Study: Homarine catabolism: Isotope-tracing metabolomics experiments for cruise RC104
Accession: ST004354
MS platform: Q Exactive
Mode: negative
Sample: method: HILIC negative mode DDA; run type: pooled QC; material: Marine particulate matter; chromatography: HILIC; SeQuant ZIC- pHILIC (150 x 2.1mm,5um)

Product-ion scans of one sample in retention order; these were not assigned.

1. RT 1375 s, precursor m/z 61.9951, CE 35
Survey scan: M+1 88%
60.9920 1
61.9872 100
61.9953 65

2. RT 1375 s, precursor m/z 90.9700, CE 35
50.0024 13
54.9705 1
59.9662 1
64.0181 3
65.0133 2
67.0281 1
74.9895 10
90.9701 100

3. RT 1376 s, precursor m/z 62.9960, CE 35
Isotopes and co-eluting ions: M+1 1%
60.9919 1
62.9961 100

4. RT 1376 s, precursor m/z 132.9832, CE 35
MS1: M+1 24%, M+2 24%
64.0181 1
65.0133 2
74.9926 9
82.0398 1
91.0289 3
92.0241 1
92.0322 1
93.0001 1
106.0399 3
132.9833 100

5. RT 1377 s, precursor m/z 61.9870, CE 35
60.9919 1
61.9872 100
61.9953 63

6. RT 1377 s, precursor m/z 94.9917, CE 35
68.0130 6
76.9688 90
78.9177 2
94.9918 100

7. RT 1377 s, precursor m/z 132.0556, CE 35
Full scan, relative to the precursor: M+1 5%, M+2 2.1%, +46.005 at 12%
59.0126 3
64.0180 8
65.0133 15
67.0290 71
74.9926 16
77.0133 4
81.0446 20
91.0289 100
105.0446 33
132.0557 91

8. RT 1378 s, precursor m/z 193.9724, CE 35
61.8949 1
67.1011 1
70.0459 1
81.0445 2
83.0237 2
109.0394 2
110.0237 2
136.9388 1
191.9749 4
193.9724 100

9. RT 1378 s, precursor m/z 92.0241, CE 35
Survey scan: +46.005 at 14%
50.0024 7
64.0181 2
65.0133 100
92.0242 59

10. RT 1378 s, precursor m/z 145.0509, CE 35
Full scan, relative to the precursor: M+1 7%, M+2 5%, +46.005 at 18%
64.0181 5
65.0133 10
77.0133 12
91.0290 3
92.0243 2
104.0242 6
105.0321 3
118.0399 100
119.0238 3
145.0511 51

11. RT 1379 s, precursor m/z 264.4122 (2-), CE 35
224.9426 66
225.4431 80
225.9418 62
237.9319 70
238.4327 78
238.9323 61
251.4221 64
251.9205 59
290.9223 100
308.9326 54

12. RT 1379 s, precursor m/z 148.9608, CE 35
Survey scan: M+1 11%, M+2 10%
65.9974 2
74.9926 60
75.9935 1
106.0399 5
107.0240 2
121.0509 2
122.0349 2
148.9610 100

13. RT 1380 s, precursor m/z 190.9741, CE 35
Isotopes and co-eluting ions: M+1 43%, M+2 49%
65.9973 1
90.9701 1
106.0399 1
132.9832 2
148.0505 1
150.9585 1
164.0455 1
164.9385 2
190.9742 100

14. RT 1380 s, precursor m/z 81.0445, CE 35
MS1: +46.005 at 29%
64.0181 5
65.0133 16
81.0446 100

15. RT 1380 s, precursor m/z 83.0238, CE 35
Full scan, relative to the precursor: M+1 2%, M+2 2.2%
56.0004 1
65.0133 3
65.9973 1
68.0004 2
83.0238 100

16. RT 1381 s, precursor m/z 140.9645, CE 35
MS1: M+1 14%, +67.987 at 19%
63.9612 5
74.9926 100
75.9934 2
83.0239 2
99.0551 5
114.0088 4
140.9649 2

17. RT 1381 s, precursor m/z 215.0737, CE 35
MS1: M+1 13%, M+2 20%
65.9570 11
66.9648 22
93.0526 4
142.9961 4
143.9996 5
144.0078 4
147.0997 8
148.9609 9
149.1155 13
215.0736 100

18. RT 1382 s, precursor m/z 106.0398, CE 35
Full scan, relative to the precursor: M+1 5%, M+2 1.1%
64.0181 11
65.0133 16
70.0970 1
79.0289 1
106.0399 100

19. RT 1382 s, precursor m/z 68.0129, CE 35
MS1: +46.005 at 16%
50.0024 34
65.9973 3
68.0129 100

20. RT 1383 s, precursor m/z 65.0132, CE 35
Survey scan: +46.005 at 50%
64.0055 2
65.0133 100

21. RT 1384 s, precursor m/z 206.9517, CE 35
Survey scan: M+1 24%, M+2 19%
74.9926 1
132.9833 7
206.9518 100

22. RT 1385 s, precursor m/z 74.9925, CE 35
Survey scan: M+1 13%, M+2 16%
74.9926 100

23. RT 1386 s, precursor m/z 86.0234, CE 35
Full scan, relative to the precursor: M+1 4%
58.0287 2
59.0127 3
68.0130 4
86.0235 100

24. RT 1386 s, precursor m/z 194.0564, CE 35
74.9926 54
82.0398 54
95.0239 42
109.0395 48
136.9390 38
137.0346 48
152.0457 56
176.0460 41
191.9747 53
194.0564 100

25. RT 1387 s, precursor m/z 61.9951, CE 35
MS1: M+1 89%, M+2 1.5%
60.9919 1
61.9872 100
61.9953 68

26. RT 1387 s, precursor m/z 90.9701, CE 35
50.0024 13
55.8935 1
59.9661 1
61.0226 1
64.0180 2
73.0391 1
73.0628 1
73.0767 1
74.9895 10
90.9701 100

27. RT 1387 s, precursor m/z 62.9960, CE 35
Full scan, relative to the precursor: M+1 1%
60.9918 1
62.9961 100

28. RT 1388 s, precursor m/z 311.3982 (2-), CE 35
236.9437 37
237.4441 76
237.9431 47
249.9338 39
250.4339 100
250.9328 59
271.9281 34
272.4295 59
272.9294 32
285.4185 34

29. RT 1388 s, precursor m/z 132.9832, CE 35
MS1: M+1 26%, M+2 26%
65.0133 2
65.9974 1
67.0289 1
74.9926 8
82.0398 1
91.0288 3
92.0322 1
105.0447 1
106.0399 3
132.9833 100

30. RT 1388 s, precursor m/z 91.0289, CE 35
50.0024 21
59.9661 1
64.0181 4
67.0373 1
74.9895 17
91.0289 100

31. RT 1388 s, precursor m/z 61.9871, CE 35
60.9919 1
61.9872 100
61.9952 69

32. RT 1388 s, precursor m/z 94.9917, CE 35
58.9707 2
68.0130 8
76.9688 84
78.9177 3
94.9918 100

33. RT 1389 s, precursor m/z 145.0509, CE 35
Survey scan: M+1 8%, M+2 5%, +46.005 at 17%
64.0181 5
65.0133 9
77.0133 12
90.0086 3
91.0289 4
92.0243 4
104.0243 5
105.0321 5
118.0399 100
145.0511 49

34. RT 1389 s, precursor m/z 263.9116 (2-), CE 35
215.9369 56
224.9425 100
224.9536 28
225.4429 42
237.9320 93
238.4325 53
250.9221 94
251.4224 30
259.9274 51
263.9128 28

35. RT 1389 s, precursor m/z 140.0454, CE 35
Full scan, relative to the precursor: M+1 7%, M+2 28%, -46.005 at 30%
63.9613 5
74.9926 100
82.0399 53
83.0239 31
83.0266 5
97.0395 4
98.0349 7
117.8363 3
128.9092 3
140.0452 17

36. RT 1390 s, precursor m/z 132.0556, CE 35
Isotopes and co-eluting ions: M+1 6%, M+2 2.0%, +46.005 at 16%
50.0024 5
64.0180 6
65.0133 17
67.0290 67
74.9926 18
77.0133 5
81.0446 21
91.0289 100
105.0446 33
132.0557 84

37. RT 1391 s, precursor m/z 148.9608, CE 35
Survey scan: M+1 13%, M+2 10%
65.0133 1
65.9973 2
74.9926 57
75.9934 2
106.0399 5
107.0237 1
122.0238 2
122.0349 2
148.9610 100

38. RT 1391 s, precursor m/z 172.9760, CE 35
65.0133 19
74.9926 49
91.0290 11
106.0400 10
119.0240 20
132.0558 24
132.9834 100
146.0351 41
154.9590 28
172.9762 85

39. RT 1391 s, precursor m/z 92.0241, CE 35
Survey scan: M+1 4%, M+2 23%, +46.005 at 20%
50.0024 6
65.0133 100
92.0242 55

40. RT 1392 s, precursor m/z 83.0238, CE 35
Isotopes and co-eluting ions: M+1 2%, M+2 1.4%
65.0133 3
65.9973 1
68.0004 2
83.0238 100

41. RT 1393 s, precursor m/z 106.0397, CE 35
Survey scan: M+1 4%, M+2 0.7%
64.0180 10
65.0133 16
65.9973 1
79.0289 1
106.0399 100

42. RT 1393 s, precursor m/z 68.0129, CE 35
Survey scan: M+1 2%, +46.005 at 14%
50.0024 24
65.9973 3
68.0130 100

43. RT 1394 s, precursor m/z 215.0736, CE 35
65.9570 11
66.9648 22
138.0386 4
142.9965 4
143.9996 5
144.0082 4
147.0999 8
148.9610 12
149.1154 14
215.0736 100

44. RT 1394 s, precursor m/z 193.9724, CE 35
65.9972 2
82.0397 2
83.0237 2
109.0395 2
110.0233 2
123.0552 2
167.0357 1
167.0451 2
191.9749 2
193.9724 100

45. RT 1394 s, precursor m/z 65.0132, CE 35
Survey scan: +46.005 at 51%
64.0055 3
65.0133 100

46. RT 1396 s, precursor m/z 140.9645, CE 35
63.9612 5
74.9926 100
83.0239 2
97.0396 2
99.0551 5
111.0188 2
114.0087 5
140.9648 2

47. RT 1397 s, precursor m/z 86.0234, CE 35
57.9922 5
58.0286 3
68.0130 4
79.9827 1
79.9926 1
86.0235 100

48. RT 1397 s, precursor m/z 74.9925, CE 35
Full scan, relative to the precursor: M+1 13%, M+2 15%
74.9926 100

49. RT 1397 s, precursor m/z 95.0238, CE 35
58.9707 2
67.0290 2
68.0130 12
76.9688 100
78.9177 4
95.0239 16

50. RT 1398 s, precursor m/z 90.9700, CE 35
50.0024 18
55.9804 1
58.9202 1
64.0180 4
65.0133 2
74.9895 10
82.0869 1
90.9701 100

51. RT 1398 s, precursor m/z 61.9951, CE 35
60.9919 1
61.9872 100
61.9952 71

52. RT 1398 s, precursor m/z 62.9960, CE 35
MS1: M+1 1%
60.9919 1
62.9961 100

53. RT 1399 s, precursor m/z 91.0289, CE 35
50.0024 23
59.8923 1
64.0056 1
64.0181 4
65.0133 2
65.9503 1
74.9895 12
91.0289 100

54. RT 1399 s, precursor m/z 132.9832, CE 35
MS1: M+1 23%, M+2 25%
65.0133 2
67.0289 1
74.9926 8
82.0398 1
91.0289 3
92.0321 1
93.0001 1
105.0446 1
106.0399 3
132.9833 100

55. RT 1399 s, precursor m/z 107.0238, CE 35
64.0055 5
65.0133 100
65.9973 12
66.0085 5

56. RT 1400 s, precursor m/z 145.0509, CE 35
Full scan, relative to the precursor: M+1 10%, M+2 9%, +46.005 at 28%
64.0180 5
65.0133 9
77.0133 12
90.0085 3
91.0289 5
104.0243 5
105.0319 5
118.0399 100
119.0241 3
145.0510 56

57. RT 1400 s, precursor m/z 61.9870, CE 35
60.9919 1
61.9872 100
61.9952 74

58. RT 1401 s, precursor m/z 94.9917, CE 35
58.9707 2
68.0129 11
76.9688 100
78.9176 4
94.9918 96

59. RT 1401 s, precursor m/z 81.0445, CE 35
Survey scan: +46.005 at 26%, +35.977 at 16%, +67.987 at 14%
63.9612 1
64.0180 4
65.0133 17
81.0446 100

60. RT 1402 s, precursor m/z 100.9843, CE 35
56.9946 28
57.0334 16
57.9922 8
58.0286 100
60.9920 14
73.0396 8
74.9925 46
75.9439 7
76.0716 7
83.0239 21
